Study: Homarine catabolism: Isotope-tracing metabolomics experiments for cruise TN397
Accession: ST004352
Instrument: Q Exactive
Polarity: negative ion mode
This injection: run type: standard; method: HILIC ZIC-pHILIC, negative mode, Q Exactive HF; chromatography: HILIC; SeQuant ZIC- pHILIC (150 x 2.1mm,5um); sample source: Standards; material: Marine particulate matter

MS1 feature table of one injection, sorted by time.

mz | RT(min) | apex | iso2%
123.067 | 9.56 | 4.0e4 | -
107.043 | 9.58 | 4.4e5 | -
130.040 | 9.58 | 4.4e5 | -
150.067 | 9.58 | 3.8e5 | -
157.051 | 9.58 | 3.8e5 | -
159.067 | 9.58 | 2.9e5 | -
175.062 | 9.58 | 2.5e5 | -
144.056 | 9.58 | 2.1e5 | -
146.072 | 9.58 | 1.8e5 | -
189.078 | 9.58 | 1.8e5 | -
116.024 | 9.58 | 1.7e5 | -
172.062 | 9.58 | 1.6e5 | -
89.013 | 9.58 | 1.5e5 | -
119.060 | 9.58 | 1.5e5 | -
161.083 | 9.58 | 1.3e5 | -
160.051 | 9.58 | 1.2e5 | -
184.062 | 9.58 | 1.0e5 | -
135.055 | 9.58 | 1.0e5 | -
210.078 | 9.58 | 8.7e4 | -
158.072 | 9.58 | 8.5e4 | -
200.094 | 9.58 | 8.4e4 | -
156.056 | 9.58 | 8.4e4 | -
216.089 | 9.58 | 8.1e4 | -
164.046 | 9.58 | 7.7e4 | -
148.062 | 9.58 | 7.6e4 | -
225.089 | 9.58 | 7.1e4 | -
185.083 | 9.58 | 7.0e4 | -
150.030 | 9.58 | 6.5e4 | -
191.057 | 9.58 | 6.3e4 | -
142.040 | 9.58 | 6.2e4 | -
196.063 | 9.58 | 6.2e4 | -
203.093 | 9.58 | 6.1e4 | -
151.051 | 9.58 | 4.8e4 | -
227.045 | 9.59 | 4.5e5 | -
117.928 | 9.59 | 4.3e4 | -
171.138 | 9.59 | 4.2e4 | -
392.575 | 9.61 | 6.0e4 | -
61.009 | 9.61 | 6.0e4 | -
304.067 | 9.62 | 4.7e4 | -
140.071 | 9.62 | 4.3e4 | -
456.101 | 9.64 | 1.2e5 | -
75.993 | 9.64 | 5.9e4 | -
61.027 | 9.67 | 1.1e5 | -
129.030 | 9.67 | 5.1e4 | -
61.001 | 9.68 | 4.6e5 | -
116.034 | 9.70 | 6.1e4 | -
213.074 | 9.73 | 8.5e4 | -
235.954 | 9.73 | 6.8e4 | -
80.011 | 9.73 | 5.3e4 | -
154.087 | 9.73 | 5.3e4 | -
150.030 | 9.74 | 4.4e4 | -
356.120 | 9.76 | 3.3e5 | -
308.995 | 9.76 | 1.3e5 | -
214.080 | 9.77 | 8.7e4 | -
228.070 | 9.77 | 5.4e4 | -
78.918 | 9.77 | 5.2e4 | -
91.039 | 9.77 | 4.3e4 | -
61.010 | 9.79 | 5.3e4 | -
84.027 | 9.80 | 6.2e4 | -
95.060 | 9.84 | 5.7e4 | -
112.985 | 9.87 | 3.9e4 | -
96.976 | 9.90 | 3.9e5 | -
103.039 | 9.91 | 5.9e4 | -
61.027 | 9.93 | 8.7e4 | -
68.024 | 9.94 | 4.8e4 | -
72.992 | 9.96 | 9.0e4 | -
235.121 | 9.96 | 4.2e4 | -
239.140 | 9.96 | 4.2e4 | -
297.973 | 9.97 | 1.6e5 | -
112.014 | 9.97 | 4.8e4 | -
271.004 | 9.99 | 7.2e4 | -
335.096 | 9.99 | 6.9e4 | -
225.089 | 9.99 | 5.3e4 | -
104.024 | 10.00 | 6.9e4 | -
117.091 | 10.00 | 5.3e4 | -
123.019 | 10.00 | 5.3e4 | -
115.050 | 10.00 | 5.0e4 | -
79.956 | 10.02 | 2.7e5 | -
110.024 | 10.02 | 6.3e4 | -
147.029 | 10.02 | 5.3e4 | -
364.130 | 10.03 | 8.2e4 | -
168.077 | 10.03 | 7.4e4 | -
125.005 | 10.03 | 6.7e4 | -
249.022 | 10.05 | 8.0e4 | -
163.987 | 10.05 | 4.6e4 | -
345.098 | 10.06 | 3.0e5 | -
216.089 | 10.06 | 6.6e4 | -
183.067 | 10.06 | 5.4e4 | -
130.086 | 10.06 | 5.1e4 | -
214.081 | 10.08 | 1.0e5 | -
61.004 | 10.08 | 9.2e4 | -
73.016 | 10.08 | 6.1e4 | -
116.034 | 10.08 | 5.5e4 | -
181.046 | 10.08 | 5.4e4 | -
96.969 | 10.09 | 3.2e5 | -
191.093 | 10.09 | 5.5e4 | -
200.041 | 10.09 | 5.2e4 | -
192.087 | 10.11 | 6.1e4 | -
381.152 | 10.14 | 2.0e5 | -
140.046 | 10.14 | 7.3e4 | -
174.078 | 10.14 | 7.2e4 | -
334.027 | 10.14 | 5.4e4 | -
61.017 | 10.15 | 3.5e5 | -
66.009 | 10.15 | 3.5e5 | -
548.177 | 10.15 | 3.1e5 | -
122.035 | 10.15 | 2.7e5 | -
110.035 | 10.15 | 2.6e5 | -
76.987 | 10.15 | 2.4e5 | -
65.997 | 10.15 | 2.3e5 | -
69.008 | 10.15 | 1.7e5 | -
108.019 | 10.15 | 1.6e5 | -
84.019 | 10.15 | 1.3e5 | -
152.046 | 10.15 | 1.1e5 | -
104.024 | 10.15 | 9.2e4 | -
161.083 | 10.15 | 7.5e4 | -
190.073 | 10.15 | 7.3e4 | -
150.030 | 10.15 | 7.1e4 | -
123.019 | 10.15 | 7.0e4 | -
94.004 | 10.15 | 6.0e4 | -
107.037 | 10.15 | 5.4e4 | -
117.091 | 10.15 | 3.8e4 | -
76.003 | 10.17 | 1.1e5 | -
182.043 | 10.17 | 9.2e4 | -
213.074 | 10.17 | 9.0e4 | -
87.019 | 10.17 | 7.8e4 | -
584.232 | 10.17 | 5.0e4 | -
123.067 | 10.17 | 4.1e4 | -
202.073 | 10.18 | 1.1e5 | -
77.968 | 10.18 | 6.7e4 | -
80.011 | 10.18 | 6.1e4 | -
78.966 | 10.18 | 5.5e4 | -
304.104 | 10.20 | 1.4e5 | -
262.094 | 10.21 | 3.4e5 | -
423.163 | 10.21 | 1.4e5 | -
322.115 | 10.21 | 1.2e5 | -
132.983 | 10.21 | 4.3e4 | -
99.055 | 10.21 | 3.7e4 | -
228.070 | 10.23 | 5.7e4 | -
154.087 | 10.23 | 4.1e4 | -
164.046 | 10.24 | 6.9e4 | -
165.078 | 10.24 | 6.8e4 | -
61.004 | 10.24 | 6.0e4 | -
157.011 | 10.24 | 5.9e4 | -
95.060 | 10.24 | 5.0e4 | -
201.078 | 10.24 | 5.0e4 | -
142.040 | 10.24 | 4.9e4 | -
164.082 | 10.24 | 4.9e4 | -
61.027 | 10.26 | 9.1e4 | -
459.139 | 10.26 | 4.1e4 | -
184.062 | 10.27 | 8.3e4 | -
185.083 | 10.27 | 5.3e4 | -
93.045 | 10.27 | 4.1e4 | -
171.516 | 10.29 | 1.2e5 | -
200.094 | 10.29 | 6.5e4 | -
366.022 | 10.29 | 6.0e4 | -
151.051 | 10.29 | 4.7e4 | -
94.931 | 10.30 | 4.1e4 | -
183.067 | 10.32 | 5.0e4 | -
156.056 | 10.32 | 4.8e4 | -
79.029 | 10.32 | 4.1e4 | -
235.121 | 10.33 | 4.1e4 | -
129.003 | 10.35 | 4.5e4 | -
85.040 | 10.35 | 3.8e4 | -
91.039 | 10.36 | 4.6e4 | -
78.918 | 10.38 | 4.9e4 | -
122.071 | 10.39 | 4.2e4 | -
96.976 | 10.41 | 4.0e5 | -
151.039 | 10.41 | 4.8e4 | -
93.033 | 10.42 | 2.9e5 | -
61.027 | 10.42 | 9.3e4 | -
275.063 | 10.42 | 6.4e4 | -
507.193 | 10.42 | 6.1e4 | -
289.070 | 10.44 | 1.8e5 | -
316.089 | 10.44 | 1.6e5 | -
291.067 | 10.44 | 9.3e4 | -
210.078 | 10.44 | 5.0e4 | -
158.046 | 10.44 | 4.5e4 | -
210.059 | 10.45 | 1.3e5 | -
275.075 | 10.45 | 7.5e4 | -
61.043 | 10.45 | 5.3e4 | -
113.023 | 10.45 | 5.0e4 | -
171.138 | 10.45 | 4.5e4 | -
115.014 | 10.45 | 3.8e4 | -
373.027 | 10.47 | 6.9e4 | -
84.027 | 10.50 | 5.7e4 | -
174.954 | 10.51 | 1.1e5 | -
82.960 | 10.51 | 7.5e4 | -
68.024 | 10.51 | 6.1e4 | -
155.946 | 10.51 | 5.7e4 | -
208.934 | 10.53 | 8.4e4 | -
112.984 | 10.55 | 4.6e4 | -
95.975 | 10.56 | 1.6e5 | -
148.961 | 10.56 | 5.4e4 | -
117.928 | 10.56 | 4.9e4 | -
214.080 | 10.58 | 1.1e5 | -
232.925 | 10.58 | 1.0e5 | -
235.953 | 10.58 | 8.3e4 | -
310.902 | 10.58 | 5.2e4 | -
96.976 | 10.59 | 4.0e5 | -
140.965 | 10.59 | 4.9e4 | -
